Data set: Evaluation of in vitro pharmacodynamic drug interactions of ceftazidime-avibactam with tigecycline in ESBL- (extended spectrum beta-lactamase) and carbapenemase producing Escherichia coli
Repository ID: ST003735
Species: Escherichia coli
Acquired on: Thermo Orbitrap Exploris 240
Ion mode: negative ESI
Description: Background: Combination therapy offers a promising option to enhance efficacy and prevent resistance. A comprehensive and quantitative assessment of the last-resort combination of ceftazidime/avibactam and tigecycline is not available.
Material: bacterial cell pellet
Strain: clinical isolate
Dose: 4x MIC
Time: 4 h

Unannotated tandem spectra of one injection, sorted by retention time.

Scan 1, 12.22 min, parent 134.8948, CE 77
88.9573[1.5%]
99.9259[12.7%]
134.8949[100.0%]

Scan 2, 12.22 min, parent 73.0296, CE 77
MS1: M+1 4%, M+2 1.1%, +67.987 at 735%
49.0493[3.7%]
73.0296[100.0%]

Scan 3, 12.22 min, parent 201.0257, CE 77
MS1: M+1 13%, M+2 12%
59.0139[100.0%]
69.9317[4.2%]
157.0366[7.5%]
185.0911[3.9%]
193.0476[3.7%]

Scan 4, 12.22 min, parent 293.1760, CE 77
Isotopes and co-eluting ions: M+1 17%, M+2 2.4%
101.2896[12.0%]
101.4180[11.2%]
220.1471[69.9%]
221.1548[100.0%]
236.1063[70.9%]

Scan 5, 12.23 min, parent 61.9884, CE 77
45.9935[5.7%]
61.9885[100.0%]

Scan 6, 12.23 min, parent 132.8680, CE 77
71.0140[12.2%]
115.0041[18.5%]
132.8681[100.0%]

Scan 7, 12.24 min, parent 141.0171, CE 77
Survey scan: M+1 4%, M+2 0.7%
59.0139[100.0%]

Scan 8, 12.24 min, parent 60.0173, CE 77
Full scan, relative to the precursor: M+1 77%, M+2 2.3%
60.0173[100.0%]

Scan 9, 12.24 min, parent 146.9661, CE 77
45.9936[4.3%]
57.0346[3.0%]
61.9885[100.0%]
85.0294[3.5%]
129.0196[10.0%]

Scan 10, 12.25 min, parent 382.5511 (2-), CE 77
96.9698[14.4%]
134.0474[100.0%]
158.9259[19.3%]
211.0012[13.7%]
272.9557[12.5%]
339.0786[27.8%]
346.0592[8.2%]
357.0886[18.0%]
419.0477[21.0%]
686.1379[10.9%]

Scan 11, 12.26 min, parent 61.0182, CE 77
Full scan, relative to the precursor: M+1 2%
60.9930[0.6%]
61.0182[100.0%]

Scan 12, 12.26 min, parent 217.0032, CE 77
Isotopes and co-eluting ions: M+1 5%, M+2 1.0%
49.1767[3.4%]
49.5551[3.1%]
59.0140[100.0%]
79.8100[3.1%]
174.9922[28.0%]
217.0018[5.5%]

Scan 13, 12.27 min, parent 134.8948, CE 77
41.1846[1.2%]
87.5809[1.4%]
99.9260[12.8%]
114.4090[1.3%]
125.5834[1.6%]
134.8948[100.0%]

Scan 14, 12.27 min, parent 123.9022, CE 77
43.1713[10.1%]
52.1494[8.6%]
90.4704[8.6%]
94.0304[11.5%]
123.9024[100.0%]

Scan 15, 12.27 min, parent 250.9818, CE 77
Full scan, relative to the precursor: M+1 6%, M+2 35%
68.3096[92.1%]
97.6056[100.0%]
110.0364[96.7%]

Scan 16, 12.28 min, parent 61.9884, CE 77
45.9935[6.8%]
61.9885[100.0%]

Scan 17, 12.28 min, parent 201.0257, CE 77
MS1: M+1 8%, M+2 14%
53.1369[3.9%]
59.0139[100.0%]
66.1692[3.7%]
83.3639[3.9%]
85.6329[4.0%]
91.4249[4.3%]
157.0360[4.9%]
159.5955[3.5%]
201.0252[7.7%]

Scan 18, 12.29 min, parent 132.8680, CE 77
71.0142[12.2%]
115.0042[16.5%]
132.8681[100.0%]

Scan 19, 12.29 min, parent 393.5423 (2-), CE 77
86.3668[91.2%]
94.9882[99.3%]
95.3819[80.0%]
105.7692[99.7%]
110.2364[89.8%]
285.2989[100.0%]
340.4172[87.0%]
349.2781[78.9%]
484.6595[87.1%]
547.8129[86.8%]

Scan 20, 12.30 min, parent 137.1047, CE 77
99.9258[26.0%]
137.1048[100.0%]

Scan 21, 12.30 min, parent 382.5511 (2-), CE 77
96.9697[17.8%]
134.0474[100.0%]
158.9257[24.5%]
211.0013[13.6%]
272.9572[13.5%]
339.0786[32.8%]
346.0558[8.5%]
357.0891[19.0%]
419.0458[19.5%]
686.1396[15.4%]

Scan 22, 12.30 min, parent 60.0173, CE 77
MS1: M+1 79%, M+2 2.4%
60.0173[100.0%]

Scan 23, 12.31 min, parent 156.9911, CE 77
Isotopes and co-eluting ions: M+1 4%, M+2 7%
45.4622[7.0%]
53.6810[7.2%]
59.0139[100.0%]
65.1815[6.2%]
78.3384[7.3%]
104.4863[7.5%]
139.2547[6.8%]
140.6775[6.4%]
150.5437[6.4%]

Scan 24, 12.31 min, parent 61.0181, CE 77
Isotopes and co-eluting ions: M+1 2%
61.0182[100.0%]

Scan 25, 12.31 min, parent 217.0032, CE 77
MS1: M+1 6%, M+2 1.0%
59.0139[100.0%]
102.9865[3.4%]
140.1576[3.6%]
174.9929[26.0%]
217.0035[6.6%]

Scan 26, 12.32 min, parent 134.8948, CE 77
82.9398[1.0%]
99.9260[12.7%]
134.8949[100.0%]

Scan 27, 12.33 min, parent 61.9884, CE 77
45.9935[6.7%]
61.9885[100.0%]

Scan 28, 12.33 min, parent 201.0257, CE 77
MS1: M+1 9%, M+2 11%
53.9909[3.1%]
59.0139[100.0%]
68.4920[4.1%]
78.3231[3.3%]
101.7466[3.6%]
143.4357[3.9%]
157.0355[6.1%]

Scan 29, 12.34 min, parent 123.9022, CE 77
99.9636[8.3%]
101.1243[9.9%]
116.1379[9.1%]
123.9023[100.0%]

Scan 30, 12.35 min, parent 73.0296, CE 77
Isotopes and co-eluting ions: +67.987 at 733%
44.1980[4.0%]
73.0296[100.0%]

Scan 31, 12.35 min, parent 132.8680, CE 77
71.0141[13.5%]
72.9932[6.1%]
115.0037[25.0%]
132.8680[100.0%]

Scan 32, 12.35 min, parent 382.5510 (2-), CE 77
96.9697[18.3%]
107.0365[9.6%]
134.0473[100.0%]
158.9255[26.4%]
211.0013[13.6%]
272.9566[11.6%]
339.0788[29.3%]
357.0890[17.9%]
419.0443[17.8%]
686.1385[13.2%]

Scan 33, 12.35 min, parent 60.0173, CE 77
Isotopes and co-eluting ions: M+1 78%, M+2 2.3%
60.0173[100.0%]

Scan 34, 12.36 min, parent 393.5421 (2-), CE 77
134.0475[87.5%]
141.5642[39.1%]
141.5971[51.4%]
159.5564[38.5%]
205.1586[38.0%]
219.3816[36.5%]
256.2614[42.5%]
339.0772[45.0%]
627.1288[54.2%]
708.1239[100.0%]

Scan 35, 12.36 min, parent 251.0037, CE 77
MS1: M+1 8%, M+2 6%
51.3943[10.7%]
62.3655[12.7%]
68.6981[12.7%]
113.6253[11.5%]
129.0195[22.0%]
188.9859[100.0%]
251.0040[17.3%]

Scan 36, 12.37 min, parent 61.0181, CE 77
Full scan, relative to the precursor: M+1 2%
40.9637[0.5%]
61.0181[100.0%]

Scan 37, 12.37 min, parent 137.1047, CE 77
99.9258[49.8%]
137.1043[100.0%]

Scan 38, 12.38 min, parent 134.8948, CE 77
99.9259[13.7%]
134.8949[100.0%]

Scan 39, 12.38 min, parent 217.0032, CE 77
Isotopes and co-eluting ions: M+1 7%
59.0139[100.0%]
174.9923[29.4%]
184.0301[3.1%]
217.0041[10.5%]

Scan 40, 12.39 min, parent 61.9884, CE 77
45.9935[6.3%]
61.9884[100.0%]

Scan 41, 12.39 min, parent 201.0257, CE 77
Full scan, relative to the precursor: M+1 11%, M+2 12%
59.0139[100.0%]
126.5364[3.8%]
201.0260[7.2%]

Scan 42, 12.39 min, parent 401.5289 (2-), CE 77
160.0660[91.4%]
161.0056[97.9%]
177.8517[96.1%]
418.4186[100.0%]
529.8137[85.9%]

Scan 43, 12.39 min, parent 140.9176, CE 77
59.0139[100.0%]
122.9070[6.3%]

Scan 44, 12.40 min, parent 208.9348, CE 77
50.0596[100.0%]
54.3850[82.7%]
60.2490[75.0%]
66.9353[81.4%]
119.9490[77.0%]
137.4706[76.9%]

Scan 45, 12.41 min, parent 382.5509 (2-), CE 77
96.9697[19.7%]
134.0473[100.0%]
158.9256[28.8%]
211.0020[15.4%]
272.9568[10.5%]
339.0790[29.1%]
357.0891[22.0%]
408.0134[10.1%]
419.0448[22.3%]
686.1422[14.1%]

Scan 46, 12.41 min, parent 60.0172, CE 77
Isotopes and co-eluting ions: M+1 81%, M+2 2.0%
60.0173[100.0%]

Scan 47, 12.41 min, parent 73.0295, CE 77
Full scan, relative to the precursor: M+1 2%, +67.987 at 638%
40.6477[4.2%]
73.0296[100.0%]

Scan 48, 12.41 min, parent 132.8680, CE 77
43.0190[5.7%]
71.0141[19.8%]
72.9931[4.8%]
115.0040[36.4%]
132.8681[100.0%]

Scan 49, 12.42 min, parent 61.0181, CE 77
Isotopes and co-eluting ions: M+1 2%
51.0121[0.5%]
61.0181[100.0%]

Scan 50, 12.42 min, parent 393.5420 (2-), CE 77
134.0473[91.4%]
160.5363[63.5%]
175.6850[62.2%]
225.9323[71.4%]
545.8428[66.5%]
695.0571[63.3%]
708.1356[100.0%]

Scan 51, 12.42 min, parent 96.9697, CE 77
78.9592[100.0%]
96.9697[35.1%]

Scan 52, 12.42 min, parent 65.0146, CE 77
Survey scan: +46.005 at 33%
41.8401[4.6%]
65.0146[100.0%]

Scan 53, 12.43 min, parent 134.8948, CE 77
99.9259[14.2%]
134.8949[100.0%]

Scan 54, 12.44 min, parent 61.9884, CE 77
45.9935[6.8%]
61.9885[100.0%]

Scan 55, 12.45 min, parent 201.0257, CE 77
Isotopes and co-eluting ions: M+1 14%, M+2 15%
50.3175[4.3%]
59.0139[100.0%]
60.7672[4.3%]
82.9934[4.4%]
148.5437[5.0%]
172.6831[4.6%]
174.2630[5.5%]

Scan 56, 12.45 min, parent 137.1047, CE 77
63.0317[8.5%]
78.9595[8.6%]
99.9262[33.4%]
103.9896[8.8%]
109.0883[8.8%]
137.1047[100.0%]

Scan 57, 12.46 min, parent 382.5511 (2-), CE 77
96.9698[15.9%]
134.0474[100.0%]
158.9250[25.4%]
211.0019[13.0%]
272.9585[13.2%]
339.0791[26.6%]
357.0910[13.7%]
408.0113[9.1%]
419.0452[17.6%]
686.1422[11.9%]

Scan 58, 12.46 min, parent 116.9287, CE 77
73.0296[57.7%]
99.9259[43.7%]
116.9286[100.0%]

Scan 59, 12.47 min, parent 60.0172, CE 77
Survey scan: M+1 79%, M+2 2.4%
60.0173[100.0%]

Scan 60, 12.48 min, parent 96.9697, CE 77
78.9592[100.0%]
96.9698[43.6%]

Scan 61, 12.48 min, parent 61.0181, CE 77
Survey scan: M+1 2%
61.0182[100.0%]

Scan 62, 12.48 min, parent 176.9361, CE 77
78.9592[100.0%]
158.9256[14.4%]
176.9345[6.9%]

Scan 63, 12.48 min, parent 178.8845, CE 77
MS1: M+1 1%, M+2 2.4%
78.9592[100.0%]
96.9698[10.3%]
178.8847[24.0%]

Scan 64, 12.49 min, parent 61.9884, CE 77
45.9935[6.9%]
61.9885[100.0%]

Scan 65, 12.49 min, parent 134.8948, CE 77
91.0732[1.6%]
98.9483[1.7%]
99.9259[10.3%]
134.8949[100.0%]

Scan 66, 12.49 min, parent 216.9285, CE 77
56.0595[4.2%]
59.0139[78.4%]
78.9591[100.0%]
96.9697[88.9%]
174.9922[20.3%]
183.2177[4.2%]

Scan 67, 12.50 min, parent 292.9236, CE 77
78.9590[68.7%]
96.9614[21.2%]
96.9699[88.7%]
185.1322[12.7%]
220.1470[35.7%]
221.1549[100.0%]
236.1055[57.9%]
249.0077[11.4%]

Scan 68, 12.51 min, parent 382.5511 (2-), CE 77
96.9700[17.4%]
134.0475[100.0%]
158.9262[25.0%]
211.0017[11.6%]
272.9571[11.5%]
339.0799[31.9%]
346.0599[9.4%]
357.0904[15.1%]
408.0114[9.1%]
419.0459[19.7%]

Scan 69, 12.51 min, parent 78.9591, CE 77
62.9640[2.4%]
78.9592[100.0%]

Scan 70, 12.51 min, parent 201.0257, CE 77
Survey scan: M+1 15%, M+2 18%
59.0139[100.0%]
68.3714[5.2%]
93.0644[5.3%]
114.1065[5.9%]
140.7908[6.9%]
177.6814[5.5%]

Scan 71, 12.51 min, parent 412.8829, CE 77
78.9594[100.0%]
96.9699[60.7%]
226.8732[30.5%]
278.8715[37.1%]
296.8821[41.4%]

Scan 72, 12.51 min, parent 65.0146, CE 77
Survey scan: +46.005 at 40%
43.4867[5.1%]
65.0147[100.0%]

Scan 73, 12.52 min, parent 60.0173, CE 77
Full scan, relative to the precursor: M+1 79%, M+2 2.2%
60.0173[100.0%]

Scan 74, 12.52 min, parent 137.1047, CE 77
80.0307[10.8%]
94.8915[11.4%]
94.9815[10.3%]
99.9262[24.2%]
115.8492[11.1%]
137.1049[100.0%]

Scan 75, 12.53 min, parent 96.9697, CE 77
78.9592[100.0%]
96.9698[44.2%]

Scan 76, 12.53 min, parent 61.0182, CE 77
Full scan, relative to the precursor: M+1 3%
60.9932[0.6%]
61.0182[100.0%]

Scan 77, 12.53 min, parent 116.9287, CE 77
70.0023[6.7%]
73.0297[77.6%]
99.9260[36.3%]
116.9287[100.0%]

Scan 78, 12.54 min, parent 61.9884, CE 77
45.9935[8.0%]
61.9885[100.0%]

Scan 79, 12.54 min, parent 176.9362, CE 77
78.9592[100.0%]
158.9258[16.6%]
176.9364[11.6%]

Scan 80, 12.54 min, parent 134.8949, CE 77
99.9258[15.0%]
117.9588[1.8%]
134.8949[100.0%]

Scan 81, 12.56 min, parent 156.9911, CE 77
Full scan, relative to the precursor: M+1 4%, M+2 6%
57.0581[10.4%]
59.0139[100.0%]
113.0973[10.0%]
142.8648[10.0%]

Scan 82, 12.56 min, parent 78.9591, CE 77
62.9641[2.0%]
78.9592[100.0%]

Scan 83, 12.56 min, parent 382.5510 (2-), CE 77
96.9697[18.0%]
107.0360[9.8%]
134.0473[100.0%]
158.9257[23.1%]
211.0015[12.7%]
238.4551[7.6%]
272.9566[13.8%]
339.0779[28.1%]
346.0558[11.7%]
357.0887[15.2%]

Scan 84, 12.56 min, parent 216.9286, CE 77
59.0139[80.3%]
78.9591[100.0%]
96.9697[78.3%]
174.9927[20.0%]

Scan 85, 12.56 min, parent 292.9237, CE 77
52.0330[17.3%]
56.0865[19.9%]
78.9594[76.2%]
96.9607[18.3%]
96.9698[60.0%]
142.0941[17.4%]
176.9368[19.5%]
220.1477[67.5%]
221.1543[100.0%]
236.1060[35.4%]

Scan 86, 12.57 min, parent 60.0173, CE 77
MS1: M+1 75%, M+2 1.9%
60.0173[100.0%]

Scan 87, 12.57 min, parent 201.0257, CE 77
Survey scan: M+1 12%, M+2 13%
59.0139[100.0%]
116.0043[5.4%]
157.0351[5.5%]
201.0257[8.4%]

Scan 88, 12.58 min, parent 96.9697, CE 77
78.9592[100.0%]
96.9698[42.2%]

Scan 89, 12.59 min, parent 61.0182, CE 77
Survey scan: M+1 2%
40.9534[0.5%]
61.0182[100.0%]

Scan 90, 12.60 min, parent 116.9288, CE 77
45.9671[4.5%]
73.0296[55.8%]
99.0092[5.4%]
99.9261[35.4%]
116.9289[100.0%]

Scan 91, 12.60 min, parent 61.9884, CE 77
45.9935[6.7%]
61.9885[100.0%]

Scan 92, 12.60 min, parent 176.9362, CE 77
78.9592[100.0%]
158.9257[12.2%]
176.9365[7.1%]

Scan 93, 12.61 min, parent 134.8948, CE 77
40.5827[1.4%]
47.4525[1.5%]
54.6140[1.6%]
99.9259[11.6%]
134.8949[100.0%]

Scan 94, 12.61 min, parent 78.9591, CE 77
62.9642[1.0%]
78.9592[100.0%]

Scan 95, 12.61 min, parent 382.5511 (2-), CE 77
94.1129[14.7%]
96.9699[27.1%]
113.0176[13.1%]
134.0480[100.0%]
158.9260[58.7%]
211.0013[23.9%]
339.0800[31.2%]
346.0569[14.5%]
419.0474[18.4%]

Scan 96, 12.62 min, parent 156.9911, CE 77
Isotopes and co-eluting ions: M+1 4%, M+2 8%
59.0139[100.0%]
127.1414[8.3%]

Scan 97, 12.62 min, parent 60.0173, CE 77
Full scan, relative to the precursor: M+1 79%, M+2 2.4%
60.0173[100.0%]

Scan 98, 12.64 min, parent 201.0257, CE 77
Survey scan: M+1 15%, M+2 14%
59.0139[100.0%]
78.9595[8.8%]
146.9172[4.7%]
157.0367[8.0%]
201.0271[8.2%]

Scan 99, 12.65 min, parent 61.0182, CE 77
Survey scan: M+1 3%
61.0182[100.0%]

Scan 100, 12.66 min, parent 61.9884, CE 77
45.9935[6.9%]
61.9884[100.0%]

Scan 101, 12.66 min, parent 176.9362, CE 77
78.9591[100.0%]
99.9724[6.0%]
158.9255[13.8%]
176.9369[15.3%]

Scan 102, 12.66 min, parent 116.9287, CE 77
71.9730[2.9%]
73.0296[39.4%]
99.0088[4.8%]
99.9261[34.8%]
116.9288[100.0%]

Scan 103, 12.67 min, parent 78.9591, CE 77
62.9643[1.6%]
66.1008[1.1%]
78.9592[100.0%]

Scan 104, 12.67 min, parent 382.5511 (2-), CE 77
96.9701[19.6%]
128.3605[13.7%]
134.0472[100.0%]
158.9259[23.6%]
236.8809[13.4%]
328.0504[15.2%]
339.0804[16.8%]
419.0414[17.0%]

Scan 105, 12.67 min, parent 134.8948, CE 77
99.9258[13.5%]
134.8949[100.0%]

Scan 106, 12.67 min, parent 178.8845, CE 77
78.9592[100.0%]
96.9700[15.9%]
178.8846[18.3%]

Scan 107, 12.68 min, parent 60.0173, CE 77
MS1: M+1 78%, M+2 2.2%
60.0173[100.0%]

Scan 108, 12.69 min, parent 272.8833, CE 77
71.0146[3.5%]
99.9257[36.6%]
116.9288[100.0%]
272.8815[8.8%]

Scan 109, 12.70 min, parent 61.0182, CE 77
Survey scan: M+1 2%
61.0181[100.0%]

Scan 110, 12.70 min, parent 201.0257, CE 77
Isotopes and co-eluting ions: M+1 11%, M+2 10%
56.0318[5.5%]
59.0139[100.0%]
78.9596[5.9%]
142.1321[5.4%]
191.0181[5.5%]
201.0267[6.5%]

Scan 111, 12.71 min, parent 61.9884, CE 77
45.9935[6.7%]
61.9885[100.0%]

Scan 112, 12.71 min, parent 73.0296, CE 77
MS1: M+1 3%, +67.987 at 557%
73.0296[100.0%]

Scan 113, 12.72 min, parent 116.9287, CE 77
73.0297[49.5%]
99.0095[4.8%]
99.9258[30.6%]
116.9287[100.0%]

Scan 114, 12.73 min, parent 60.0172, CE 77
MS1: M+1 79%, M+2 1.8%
60.0173[100.0%]

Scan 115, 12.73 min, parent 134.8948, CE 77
80.9650[1.5%]
99.9260[15.7%]
131.1683[1.4%]
134.8949[100.0%]

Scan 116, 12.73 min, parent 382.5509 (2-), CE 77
96.9696[27.6%]
108.8788[18.3%]
134.0473[100.0%]
139.0341[16.1%]
158.9262[27.9%]
167.2798[17.6%]
210.9993[18.4%]
289.3825[18.2%]
339.0810[17.3%]
351.0881[16.2%]

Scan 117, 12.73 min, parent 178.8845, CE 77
47.9924[4.3%]
56.9734[4.5%]
78.9591[100.0%]
96.9698[10.8%]
178.8851[24.0%]

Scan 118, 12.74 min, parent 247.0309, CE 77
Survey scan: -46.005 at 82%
64.9527[45.0%]
77.0110[100.0%]
78.9594[16.2%]
90.0320[12.6%]
124.0198[98.6%]
155.9916[14.0%]
